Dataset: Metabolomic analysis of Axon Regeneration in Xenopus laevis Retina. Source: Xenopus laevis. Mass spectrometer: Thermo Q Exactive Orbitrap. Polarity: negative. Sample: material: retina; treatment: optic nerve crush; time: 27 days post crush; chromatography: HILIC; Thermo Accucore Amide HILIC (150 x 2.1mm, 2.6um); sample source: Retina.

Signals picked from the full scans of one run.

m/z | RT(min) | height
80.974 | 0.36 | 5.3e5
235.083 | 0.36 | 5.2e5
160.841 | 0.36 | 4.9e5
165.000 | 0.36 | 4.8e5
201.802 | 0.36 | 4.1e5
214.135 | 0.36 | 3.4e5
186.103 | 0.36 | 3.4e5
391.189 | 0.36 | 3.2e5
157.871 | 0.36 | 3.0e5
381.160 | 0.36 | 3.0e5
200.119 | 0.36 | 2.7e5
112.984 | 0.41 | 3.3e6
212.979 | 0.41 | 7.3e5
158.990 | 0.41 | 3.4e5
112.984 | 0.43 | 2.4e6
112.984 | 0.52 | 2.2e6
155.873 | 0.52 | 4.2e5
91.002 | 0.53 | 3.0e6
80.974 | 0.53 | 2.8e5
91.002 | 0.57 | 1.8e6
134.864 | 0.57 | 4.5e5
112.984 | 0.59 | 1.9e6
91.002 | 0.62 | 6.3e6
134.864 | 0.62 | 2.6e6
136.862 | 0.62 | 6.4e5
162.838 | 0.62 | 4.9e5
132.867 | 0.64 | 2.9e6
223.798 | 0.64 | 8.9e5
221.800 | 0.64 | 6.7e5
225.796 | 0.64 | 4.1e5
160.841 | 0.64 | 3.9e5
91.002 | 0.66 | 4.4e6
134.864 | 0.66 | 7.8e5
91.002 | 0.74 | 2.4e6
132.867 | 0.76 | 1.6e6
172.087 | 0.78 | 7.9e6
134.864 | 0.78 | 3.1e6
223.798 | 0.78 | 6.5e5
91.002 | 0.80 | 4.3e6
112.984 | 0.80 | 3.1e6
